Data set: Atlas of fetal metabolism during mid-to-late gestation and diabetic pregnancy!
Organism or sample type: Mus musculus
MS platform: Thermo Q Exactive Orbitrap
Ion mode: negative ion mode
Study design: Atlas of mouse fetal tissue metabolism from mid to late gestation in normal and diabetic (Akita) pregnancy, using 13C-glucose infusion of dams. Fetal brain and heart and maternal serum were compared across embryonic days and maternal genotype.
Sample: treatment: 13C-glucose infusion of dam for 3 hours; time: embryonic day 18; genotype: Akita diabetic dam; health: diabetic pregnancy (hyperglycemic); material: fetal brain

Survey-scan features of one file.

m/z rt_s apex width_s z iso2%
146.0442 465 4.0e7 12 - -
306.0751 465 2.6e7 21 1 4
286.0589 465 7.9e6 24 1 15
292.0791 465 2.6e6 24 1 4
390.0788 465 5.7e5 15 1 -
104.0610 465 5.2e5 12 - -
166.0161 465 5.0e5 24 1 -
129.0369 465 4.9e5 12 - -
322.0764 465 4.3e5 18 - -
231.0608 465 3.8e5 18 - -
263.0079 465 3.7e5 21 - -
521.1293 465 3.5e5 15 1 -
154.0604 465 2.8e5 99 - -
291.0758 465 2.7e5 24 - -
281.0437 465 2.7e5 15 - -
96.9679 468 9.1e6 12 - -
161.0439 468 5.4e6 18 1 20
188.0548 468 2.9e6 18 1 10
147.0282 468 1.7e6 98 1 3
150.0575 468 1.4e6 15 1 -
289.0690 468 8.5e5 24 1 4
338.0712 468 4.1e5 15 - -
145.9968 468 2.7e5 15 - -
174.0390 470 4.2e7 9 - -
214.0472 470 1.6e7 21 1 1
102.0544 470 5.5e6 21 - -
350.0711 470 9.3e5 18 1 -
104.0336 470 8.9e5 24 1 -
261.0716 470 4.6e5 15 - -
489.1400 470 4.4e5 18 1 -
146.0395 470 3.9e5 21 - -
469.1237 470 2.7e5 18 1 17
244.0578 473 2.4e7 21 1 1
148.0509 473 1.8e7 21 - -
147.0475 473 1.7e7 18 - -
182.0571 473 5.5e6 21 1 -
149.0542 473 4.6e6 21 1 -
128.0336 473 2.4e6 27 - -
329.1103 473 1.6e6 18 - -
130.0492 473 1.5e6 9 - -
78.9574 473 1.2e6 15 - -
103.0577 473 1.1e6 21 - -
130.0403 473 6.4e5 18 - -
330.1137 473 6.3e5 15 - -
129.0369 473 6.3e5 12 - -
397.1126 473 6.0e5 18 1 -
331.1169 473 5.5e5 15 1 14
427.1229 473 5.3e5 18 1 -
146.0255 473 5.3e5 18 - -
134.0351 473 4.4e5 9 - -
146.0381 473 4.1e5 21 - -
74.0231 473 3.9e5 15 - -
145.9981 473 3.7e5 15 - -
146.0917 473 3.0e5 24 - -
146.0502 473 2.8e5 24 - -
365.1227 473 2.8e5 15 - -
168.0263 473 2.5e5 24 - -
96.9679 476 1.5e7 18 - -
110.9836 476 1.1e6 21 - -
122.9836 476 1.1e6 21 - -
114.0179 476 8.7e5 12 - -
225.0631 476 6.8e5 21 1 -
173.9785 476 6.1e5 21 1 -
152.0101 476 5.7e5 21 - -
168.0414 476 4.3e5 21 - -
280.0343 476 4.1e5 15 - -
135.0385 476 3.6e5 12 - -
200.0676 476 3.3e5 21 - -
174.0307 479 1.0e6 15 - -
174.0280 479 3.9e5 21 - -
174.0218 479 2.9e5 22 - -
174.0456 482 8.4e5 31 1 83
160.0597 482 5.4e5 22 - -
272.0528 482 3.8e5 21 - -
357.1051 482 3.3e5 19 1 -
174.0084 482 3.2e5 22 - -
174.0711 482 3.0e5 19 - -
174.0391 486 1.6e8 22 1 1
130.0493 486 3.1e6 19 1 1
114.0180 486 1.0e6 13 1 -
175.0363 486 5.7e5 25 - -
156.0285 486 5.4e5 25 1 -
131.0809 486 5.4e5 19 1 -
132.0285 489 1.1e7 25 - -
133.0319 489 2.2e6 25 - -
134.0352 489 1.4e6 22 - -
349.0871 489 9.9e5 16 1 7
134.0455 489 6.0e5 28 - -
174.0115 489 5.3e5 22 - -
135.0386 489 4.7e5 16 1 -
173.9803 489 3.5e5 16 - -
166.0277 489 2.7e5 19 - -
300.0475 492 4.2e5 22 1 -
174.0611 492 2.9e5 31 - -
273.0369 495 5.5e5 22 1 -
366.0659 495 5.2e5 25 1 -
384.0765 495 3.2e5 22 1 -
171.0048 498 9.1e6 19 1 8
346.0528 498 2.0e6 16 1 12
487.0975 498 1.6e6 19 1 3
349.0629 498 4.1e5 16 - -
78.9573 498 3.2e5 9 - -
304.0427 498 3.1e5 16 1 27
280.1025 498 2.8e5 19 1 -
209.0288 501 1.9e6 31 1 9
343.0183 501 6.3e5 16 1 20
346.0291 501 2.7e5 16 - -
363.0319 505 1.1e6 16 1 13
381.0422 505 8.4e5 16 1 33
401.0553 505 3.6e5 19 1 -
419.0660 505 2.4e5 19 - -
210.0271 508 4.5e6 16 1 1
323.0270 508 1.7e6 19 1 3
192.0164 508 3.5e5 16 - -
606.0714 511 9.0e6 19 1 12
302.5321 511 1.3e6 19 2 -
613.1370 511 3.6e5 22 1 11
120.0276 511 3.5e5 13 1 9
612.0912 511 2.8e5 19 1 17
140.0100 514 1.5e7 9 - -
426.0202 514 1.3e7 22 1 4
147.0282 514 7.0e6 25 1 7
117.0177 514 6.4e6 19 - -
118.0210 514 1.9e6 19 - -
119.0243 514 1.3e6 19 - -
465.9994 514 2.8e5 19 1 13
253.0487 514 2.7e5 25 1 -
135.0282 517 3.2e6 31 - -
112.0387 517 9.2e5 28 1 8
190.0163 517 7.2e5 31 - -
239.0330 520 8.8e5 25 1 5
140.0100 523 5.0e7 19 1 1
281.0296 523 5.9e6 16 1 2
78.9574 523 2.6e6 40 - -
422.0481 523 4.5e5 16 1 -
704.0850 523 3.1e5 16 - -
845.1039 523 2.4e5 16 1 -
145.0125 526 1.9e6 12 - -
139.9918 526 4.8e5 19 - -
139.9662 526 3.7e5 16 - -
303.0114 526 2.9e5 22 - -
140.0530 526 2.6e5 22 - -
563.0662 526 2.6e5 16 1 -
147.0193 530 6.2e5 16 - -
146.0159 530 5.7e5 16 - -
101.0228 530 4.8e5 19 - -
140.0271 530 2.7e5 13 - -
347.0381 530 2.7e5 19 1 -
221.0586 533 4.8e5 19 - -
266.0870 533 3.0e5 22 1 -
333.0577 536 3.2e6 16 1 3
237.9874 536 2.5e6 19 1 -
193.0338 536 5.4e5 25 1 -
322.0430 536 4.0e5 19 1 -
320.0736 539 1.1e6 22 1 -
335.9639 539 3.5e5 19 - -
238.8930 542 5.7e5 15 - -
220.8823 542 4.9e5 15 - -
140.9157 542 4.3e5 22 - -
179.0280 542 3.8e5 28 - -
179.0545 545 4.7e7 22 1 1
194.9449 545 3.2e7 19 1 2
277.0317 545 1.9e7 19 1 2
176.9344 545 9.7e6 19 - -
292.9222 545 5.9e6 19 - -
259.0212 545 4.7e6 22 1 10
254.9120 545 3.0e6 22 - -
356.9977 545 2.8e6 22 1 12
445.0509 545 2.6e6 19 1 3
285.0175 545 1.7e6 19 1 -
174.9453 545 1.5e6 22 - -
367.1033 545 1.4e6 19 1 3
161.0439 545 8.4e5 22 1 -
222.0605 545 6.6e5 22 1 -
133.0288 545 5.5e5 19 - -
117.0086 545 5.1e5 12 - -
284.0212 545 4.6e5 19 - -
236.9013 545 4.3e5 22 - -
560.1373 545 4.0e5 19 1 -
360.0078 545 2.9e5 22 1 27
363.0177 545 2.6e5 22 - -
96.9583 545 2.6e5 16 - -
158.9236 545 2.5e5 19 - -
96.9782 545 2.5e5 22 - -
390.8986 545 2.4e5 19 - -
133.0125 548 6.0e7 22 - -
96.9679 548 2.0e7 13 - -
134.0159 548 1.9e7 22 - -
135.0192 548 1.3e7 16 - -
135.0281 548 6.3e6 25 - -
136.0226 548 4.6e6 19 1 -
115.0020 548 4.4e6 22 - -
321.0617 548 2.7e6 19 1 23
359.1178 548 1.1e6 19 1 -
116.0053 548 9.0e5 22 - -
334.8780 548 6.1e5 25 - -
320.0654 548 6.1e5 19 - -
262.0313 548 5.3e5 22 - -
265.0414 548 5.0e5 22 - -
275.0206 548 4.4e5 16 - -
366.1070 548 4.2e5 19 - -
216.9269 548 4.0e5 25 - -
314.9039 548 3.9e5 25 - -
299.0135 548 3.5e5 28 - -
355.0086 548 3.4e5 22 1 -
179.0300 548 3.1e5 19 - -
71.0122 548 2.8e5 22 - -
276.0236 548 2.7e5 13 - -
84.0075 548 2.6e5 572 - -
352.8885 548 2.5e5 19 - -
289.0318 551 2.1e6 16 - -
387.0082 551 9.4e5 16 - -
189.0501 551 8.7e5 16 1 -
290.0351 551 7.0e5 16 - -
291.0385 551 5.9e5 16 - -
132.9964 551 5.5e5 19 - -
133.0531 551 4.5e5 16 - -
292.0419 551 4.5e5 16 - -
132.9708 551 4.1e5 22 - -
388.0116 551 4.0e5 16 - -
389.0147 551 3.5e5 16 - -
293.0452 551 2.8e5 16 - -
230.9898 551 2.7e5 22 - -
454.9740 551 2.4e5 22 1 -
390.0183 551 2.4e5 16 - -
168.9891 555 1.0e6 19 1 24
395.0617 555 1.0e6 31 1 4
319.0422 555 3.3e5 19 1 19
394.0654 555 2.6e5 31 - -
171.9991 555 2.4e5 19 - -
135.0281 561 9.2e6 28 1 1
207.0132 561 6.1e6 25 1 1
314.0174 561 4.3e6 22 1 4
565.0449 564 3.3e6 22 1 -
567.0514 564 1.2e6 22 - -
568.0549 564 1.0e6 22 1 29
166.0527 564 8.9e5 53 - -
571.0648 564 6.1e5 22 1 6
282.0191 564 2.4e5 19 2 -
195.9906 567 6.1e6 22 1 4
404.0120 567 2.0e6 13 1 3
124.0057 567 1.7e6 22 1 4
152.0006 567 1.1e6 22 1 4
241.0106 574 7.5e5 19 1 -
362.0492 574 7.4e5 19 1 3
603.9626 574 2.8e5 22 1 -
252.4894 574 2.7e5 22 - -
505.9857 577 1.4e7 19 1 4
402.9930 577 4.1e6 19 1 4
527.9547 577 3.9e6 22 1 14
263.4742 577 2.5e6 22 2 -
426.0204 577 1.4e6 22 1 3
516.9704 577 3.7e5 19 2 -
264.4725 577 3.0e5 19 - -
259.0213 580 4.7e6 19 1 9
241.0582 580 1.3e6 28 1 -
356.9978 580 4.6e5 19 1 -
265.0414 580 4.5e5 16 - -
262.0314 580 4.0e5 19 - -
254.9900 580 3.1e5 19 - -
500.0803 586 3.2e5 12 1 -
563.1104 589 6.6e5 19 1 18
401.0585 592 5.7e6 22 1 4
461.0249 592 3.0e5 22 1 -
303.0820 595 2.3e7 22 1 3
285.0716 595 3.5e6 22 1 2
607.1712 595 3.2e6 16 1 8
151.0365 595 2.5e6 19 2 -
489.0739 595 1.2e6 19 1 12
130.0311 595 7.2e5 19 - -
325.0637 595 5.1e5 19 1 -
402.0090 598 6.6e5 22 - -
184.9839 598 5.1e5 32 1 7
146.0442 602 3.9e5 22 1 -
190.0342 602 3.0e5 19 1 -
611.1418 608 8.3e6 16 1 10
305.0675 608 2.2e6 16 2 -
289.0666 608 7.7e5 20 1 -
236.0221 608 3.9e5 16 1 -
633.1244 612 4.7e5 20 1 11
535.0817 615 3.4e5 23 2 -
353.0028 615 3.1e5 19 1 -
166.0527 618 9.1e5 42 - -
96.9585 618 8.5e5 10 - -
88.9864 618 7.9e5 20 1 -
261.0717 621 8.1e5 17 1 -
166.9735 624 4.3e5 17 1 -
138.9690 624 2.8e5 20 - -
96.9585 628 4.8e6 14 - -
194.9260 628 1.8e6 17 - -
270.9242 628 5.6e5 17 - -
174.9358 628 5.1e5 17 - -
216.9081 628 2.5e5 14 - -
98.9543 628 2.5e5 17 - -
264.9414 628 2.5e5 14 - -
118.9404 628 2.4e5 20 - -
442.0149 638 1.2e6 21 1 3
482.9589 642 2.1e6 24 1 5
173.0076 642 9.6e5 17 - -
504.9272 642 6.3e5 24 1 14
251.9605 642 4.5e5 28 2 -
174.0109 642 3.6e5 17 - -
129.0177 642 3.5e5 24 - -
175.0144 642 3.2e5 17 - -
191.0182 645 1.7e7 27 - -
193.0248 645 6.0e6 27 - -
192.0215 645 6.0e6 27 - -
194.0282 645 1.9e6 27 - -
195.0317 645 6.5e5 27 1 2
111.0071 645 4.8e5 27 - -
294.9920 645 2.5e5 24 1 -
366.0247 649 2.4e5 21 1 10
338.9871 655 6.6e5 27 1 14
481.9749 659 4.7e5 28 1 4
304.0773 666 2.4e5 17 1 -
579.0243 693 4.1e5 17 1 15
129.0177 697 3.8e5 21 1 -
94.9790 704 1.5e6 31 - -
521.9807 704 3.5e5 31 1 5
194.9043 721 2.4e6 48 - -
272.8821 721 3.2e5 48 - -
116.9269 724 2.6e6 48 - -
195.9043 724 3.7e5 48 1 3
117.9270 724 2.7e5 48 - -
166.0527 731 1.1e6 116 - -
94.9790 735 1.6e6 67 - -
172.9564 735 8.6e5 75 - -
319.0620 738 2.6e5 13 - -
145.0966 741 3.0e6 16 1 -
191.0182 748 1.4e6 33 - -
192.0215 748 4.7e5 33 - -
193.0249 748 4.2e5 33 - -
110.0228 748 3.5e5 13 1 -
320.0607 751 6.7e7 23 1 3
302.0504 751 1.3e7 23 1 3
159.5259 751 5.3e6 17 2 -
641.1289 751 2.5e6 17 1 9
240.0500 751 1.4e6 20 1 1
663.1117 751 1.0e6 23 1 9
216.0498 751 9.0e5 17 1 -
128.5256 751 4.7e5 17 - -
146.0441 751 3.9e5 17 1 -
111.0070 751 3.4e5 20 1 -
418.0377 751 2.7e5 23 1 -
419.9856 755 8.3e5 20 1 4
319.9948 755 3.9e5 20 - -
320.0764 755 3.1e5 23 - -
320.2129 755 3.0e5 30 - -
424.0341 755 2.7e5 27 1 -
320.1215 758 3.5e5 30 1 -
342.0425 761 1.3e6 33 1 -
364.0245 765 2.6e5 36 1 -
194.9044 771 1.4e6 51 - -
116.9269 771 1.3e6 61 - -
173.1028 781 3.0e6 27 1 1
172.9564 781 1.1e6 209 - -
195.0848 781 4.3e5 27 1 -
94.9790 795 1.6e6 24 - -
238.8905 833 8.1e5 28 - -
94.9790 843 1.6e6 25 - -
94.9914 847 2.8e5 49 - -
75.0072 847 2.6e5 137 - -
94.9791 854 1.5e6 32 - -
318.8566 858 5.6e5 25 - -
94.9914 861 3.0e5 21 - -
166.0528 875 1.1e6 271 - -
75.0072 967 2.5e5 66 - -
94.9790 973 1.4e6 42 - -
94.9914 977 5.1e5 70 - -
250.9466 987 2.5e5 227 - -
94.9914 1029 5.7e5 52 - -
166.0528 1057 9.0e5 27 - -
94.9914 1060 5.9e5 72 - -
100.9840 1077 3.0e6 17 - -
400.8660 1094 2.0e6 31 1 2
347.8842 1094 8.7e5 27 1 -
367.8803 1094 7.9e5 27 1 -
440.8583 1094 5.1e5 34 1 -
824.7217 1094 4.7e5 24 1 6
506.8295 1094 4.2e5 31 - -
334.8947 1098 1.2e6 34 1 2
612.7935 1098 6.2e5 27 1 -
312.9129 1098 4.7e5 34 1 -
718.7576 1098 3.3e5 24 1 -
559.8115 1098 2.4e5 24 1 -
665.7755 1098 2.4e5 24 1 -
100.9840 1101 1.3e7 28 1 1
122.9659 1101 8.8e6 28 1 1
188.9378 1101 4.9e6 24 1 1
166.9558 1101 3.3e6 28 1 1
184.9662 1101 3.2e6 28 1 2
228.9305 1101 3.1e6 27 1 2
140.9764 1101 2.8e6 28 1 1
144.9738 1101 2.4e6 34 1 1
162.9585 1101 1.7e6 21 - -
206.9484 1101 1.6e6 24 1 -
294.9023 1101 1.5e6 34 1 2
171.9588 1101 4.3e5 28 - -
272.9206 1101 3.5e5 24 - -
80.0102 1101 3.3e5 31 - -
